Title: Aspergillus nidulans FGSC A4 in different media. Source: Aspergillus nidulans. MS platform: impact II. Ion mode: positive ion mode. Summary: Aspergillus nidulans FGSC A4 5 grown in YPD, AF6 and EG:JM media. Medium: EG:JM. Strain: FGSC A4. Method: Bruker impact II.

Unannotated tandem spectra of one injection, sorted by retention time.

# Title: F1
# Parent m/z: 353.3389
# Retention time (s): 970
MZ  int
129.102  999
143.119  395
158.927  395
172.855  660
175.977  432
188.006  444
193.191  438
199.973  382
204.003  579
206.965  401
214.868  524
219.971  506
224.928  407
225.042  401
227.196  833
232.766  419
235.081  382
238.857  623
242.960  481
256.258  672
267.247  401
288.848  450

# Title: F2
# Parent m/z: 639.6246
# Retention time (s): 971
MZ  int
133.043  41
149.039  11
310.156  12
311.311  67
312.312  24
313.315  10
329.320  66
330.324  25
331.320  13
339.189  15
371.316  32
372.316  11
386.324  12
387.311  25
403.340  13
405.324  10
507.319  37
537.066  10
557.688  12
605.428  31
606.431  29
639.630  999

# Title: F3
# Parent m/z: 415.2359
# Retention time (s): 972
MZ  int
177.111  428
184.014  972
195.043  428
195.955  450
195.997  533
212.044  686
225.989  434
226.060  851
227.064  944
242.082  511
247.898  412
271.154  708
287.826  450
300.951  478
310.158  999
311.164  895
312.169  593
313.161  450
319.030  538
322.926  527
356.970  423
413.265  642

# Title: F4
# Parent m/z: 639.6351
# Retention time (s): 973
MZ  int
119.028  237
133.043  345
135.022  204
143.118  103
149.040  220
150.038  122
171.150  190
178.994  109
199.183  122
213.199  132
227.214  121
245.225  102
295.278  111
310.299  112
311.309  999
312.316  140
329.320  579
330.324  195
507.319  184
508.318  105
605.429  107
639.632  245

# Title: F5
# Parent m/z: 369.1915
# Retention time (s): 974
MZ  int
165.085  140
170.000  111
181.938  106
212.046  228
215.970  171
225.041  131
226.059  133
227.123  999
240.076  159
252.997  114
253.996  116
254.095  161
260.872  116
261.877  114
268.106  154
270.958  121
291.814  129
310.154  191
313.801  158
333.841  107
345.221  115
354.117  124

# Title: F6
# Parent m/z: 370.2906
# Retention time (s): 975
MZ  int
111.038  141
129.049  315
166.972  143
169.998  129
184.014  251
198.028  292
212.045  379
215.974  550
226.061  540
227.124  999
228.128  195
240.078  188
253.996  164
254.092  430
268.111  163
277.013  158
308.141  170
309.185  130
310.157  226
329.171  139
364.189  141
368.386  528

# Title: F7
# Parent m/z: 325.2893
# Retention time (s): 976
MZ  int
129.034  287
136.080  254
171.075  315
180.962  254
185.053  434
185.855  258
185.956  225
187.901  225
212.961  237
213.016  242
217.956  279
226.845  233
228.180  250
228.965  258
229.027  229
231.058  250
240.026  270
242.794  319
247.236  291
249.215  233
279.091  999
280.095  520

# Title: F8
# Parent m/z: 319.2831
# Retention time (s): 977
MZ  int
116.946  244
140.061  268
150.048  244
159.111  359
162.828  252
172.857  272
178.014  268
179.034  268
184.996  289
187.996  314
199.164  330
200.848  252
201.039  244
201.983  244
205.876  293
215.843  297
215.882  260
230.962  285
256.262  603
257.266  347
279.092  999
286.937  301

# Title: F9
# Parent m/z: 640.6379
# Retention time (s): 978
MZ  int
133.043  191
135.022  68
149.037  78
311.309  670
312.313  156
313.290  67
329.321  635
330.325  204
331.300  97
371.316  179
387.311  101
389.309  58
405.320  156
406.325  54
460.737  50
469.963  50
507.318  116
508.319  59
605.430  147
606.429  65
607.431  57
640.633  999

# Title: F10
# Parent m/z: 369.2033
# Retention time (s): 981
MZ  int
115.951  599
121.059  566
137.132  480
138.008  719
141.964  546
165.085  999
167.982  426
169.999  493
172.855  533
174.946  799
180.965  480
184.013  573
207.874  486
212.998  440
241.836  466
250.844  426
254.897  546
266.996  719
279.188  460
293.819  446
295.192  513
328.070  433

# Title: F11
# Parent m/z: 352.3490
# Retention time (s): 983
MZ  int
127.088  75
171.152  47
213.199  51
227.214  50
241.230  77
309.296  72
311.310  940
312.313  290
329.321  999
330.323  270
331.324  51

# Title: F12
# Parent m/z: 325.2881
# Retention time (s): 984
MZ  int
149.017  149
169.128  124
174.987  166
176.982  92
183.096  357
242.796  119
244.795  115
245.801  132
246.856  127
263.811  100
266.858  88
267.266  102
275.884  99
279.091  474
285.275  999
285.822  100
286.280  179
293.211  107
303.285  184
303.828  100
311.308  113
325.289  799

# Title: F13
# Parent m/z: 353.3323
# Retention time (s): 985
MZ  int
127.087  53
157.135  44
185.167  51
213.198  71
227.214  48
241.232  41
259.242  45
309.294  77
311.310  989
312.313  260
329.321  999
330.324  234
331.323  40

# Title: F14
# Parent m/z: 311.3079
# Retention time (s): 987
MZ  int
172.127  397
195.954  566
208.878  337
219.206  353
225.041  429
251.197  325
254.863  951
256.260  999
265.856  470
271.995  373
272.031  481
272.876  473
277.179  365
277.214  385
279.232  554
281.245  321
286.915  409
290.887  501
291.191  349
292.104  445
293.102  369
293.172  345

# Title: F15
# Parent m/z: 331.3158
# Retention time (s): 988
MZ  int
151.089  596
155.981  999
176.983  873
193.002  747
200.054  604
213.070  722
226.905  688
229.867  587
231.057  823
243.873  587
246.805  814
255.231  764
256.920  823
264.869  663
266.899  646
268.954  587
270.275  831
271.280  705
274.929  738
280.131  730
284.088  806
329.340  629

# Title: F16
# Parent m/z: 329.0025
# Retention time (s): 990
MZ  int
165.086  242
165.157  196
174.986  501
176.983  225
183.097  530
187.165  173
205.100  175
219.963  200
228.230  167
244.793  242
246.792  202
248.852  261
270.275  275
280.095  313
281.260  254
283.095  206
285.275  999
286.279  467
303.283  236
311.312  288
325.290  705
326.292  461

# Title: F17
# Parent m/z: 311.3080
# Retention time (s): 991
MZ  int
130.002  244
142.097  263
150.906  277
163.067  277
164.065  253
168.863  244
168.938  249
181.115  392
182.833  272
184.903  311
195.964  249
198.874  258
200.007  258
202.867  282
204.921  277
219.922  249
222.906  306
223.809  253
253.012  253
256.120  306
256.260  999
263.159  291

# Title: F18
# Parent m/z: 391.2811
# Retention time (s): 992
MZ  int
129.049  225
149.018  999
150.022  116
167.029  141
195.115  67
198.028  66
227.197  52
233.149  63
251.983  53
258.884  54
267.102  54
277.998  61
280.108  58
302.829  71
311.165  271
313.164  188
329.178  102
334.845  68
340.207  58
347.190  78
351.199  59
357.200  56

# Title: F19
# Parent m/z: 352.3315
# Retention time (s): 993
MZ  int
141.104  400
154.000  475
161.126  427
167.909  448
172.856  517
176.956  462
191.934  407
200.005  482
204.175  489
211.953  531
226.091  420
227.195  792
228.038  427
232.767  999
233.939  407
236.850  413
242.839  710
250.848  475
275.000  455
280.128  420
317.159  538
338.254  407

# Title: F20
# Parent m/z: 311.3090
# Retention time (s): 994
MZ  int
113.956  388
121.879  288
123.113  283
141.018  308
152.100  313
154.997  408
155.984  288
156.883  437
158.834  298
159.978  323
161.089  408
164.868  293
168.863  383
185.922  323
204.870  502
210.920  308
212.938  293
230.863  318
232.871  293
235.878  318
236.903  353
256.260  999

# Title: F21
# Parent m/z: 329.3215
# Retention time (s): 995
MZ  int
121.063  261
174.988  278
183.096  999
187.970  248
190.931  271
197.047  443
213.071  728
220.833  271
244.793  251
247.890  291
249.830  248
251.945  298
262.803  344
267.264  255
270.277  380
273.875  278
275.200  298
285.274  665
286.281  420
292.012  288
297.258  450
327.286  265

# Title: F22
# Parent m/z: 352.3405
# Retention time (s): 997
MZ  int
127.087  84
227.215  62
241.230  68
259.242  43
309.295  75
311.310  999
312.314  266
313.310  41
329.322  839
330.324  267
331.323  46
352.337  406

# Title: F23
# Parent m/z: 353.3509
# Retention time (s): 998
MZ  int
127.088  52
171.150  40
199.183  55
227.215  59
241.231  63
259.242  41
309.294  74
311.310  999
312.314  259
313.312  47
329.321  934
330.324  255
331.324  54

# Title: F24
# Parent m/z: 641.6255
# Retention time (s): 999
MZ  int
311.310  56
329.321  103
371.313  73
605.429  55
639.630  999
641.632  209

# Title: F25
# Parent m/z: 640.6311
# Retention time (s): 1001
MZ  int
127.088  279
129.104  143
133.044  349
134.043  205
135.023  134
149.038  125
157.135  426
171.150  317
178.995  150
189.160  159
241.229  240
282.273  118
283.279  122
301.291  162
309.294  161
311.312  999
312.312  333
313.286  262
329.320  790
330.321  320
337.183  143
640.637  197

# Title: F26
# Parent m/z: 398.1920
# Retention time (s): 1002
MZ  int
141.953  775
155.982  291
169.997  889
173.005  518
182.070  314
198.028  324
226.061  371
253.084  411
267.174  287
268.103  287
283.097  307
285.850  297
291.046  317
301.993  304
307.951  311
308.158  348
310.156  999
311.157  565
317.141  461
319.175  518
321.171  287
335.188  284

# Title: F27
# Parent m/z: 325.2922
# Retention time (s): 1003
MZ  int
121.006  260
141.064  167
148.968  156
171.018  170
180.838  187
180.919  190
192.956  161
199.974  221
201.041  365
210.940  229
219.028  195
222.853  161
232.816  224
239.863  173
242.794  218
244.794  159
247.837  190
254.819  173
267.839  175
279.091  999
280.095  342
299.208  156

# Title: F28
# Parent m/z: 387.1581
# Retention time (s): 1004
MZ  int
129.047  140
147.059  338
149.018  999
167.028  566
211.138  106
241.175  145
242.178  141
243.194  100
254.091  107
259.187  98
266.164  123
268.938  103
269.850  140
327.929  131
343.855  127
344.146  109
351.198  124
368.233  112
368.275  125
369.124  124
370.130  170
372.202  96

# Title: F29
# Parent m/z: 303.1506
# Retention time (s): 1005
MZ  int
113.053  483
131.075  770
173.087  810
176.923  414
190.867  999
194.935  698
204.932  709
205.103  345
219.855  436
221.956  512
227.197  545
228.199  403
247.240  723
251.942  363
258.250  567
259.252  429
262.852  756
265.251  523
280.866  646
282.274  919
283.262  854
284.292  766

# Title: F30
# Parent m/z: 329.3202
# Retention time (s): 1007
MZ  int
121.008  515
169.127  402
183.096  618
205.104  422
207.027  458
208.938  865
231.057  726
234.883  448
244.793  556
250.879  788
255.232  407
255.870  500
262.803  515
263.012  505
266.883  443
267.263  448
270.282  443
285.278  896
286.281  999
294.834  458
326.293  433
327.248  762
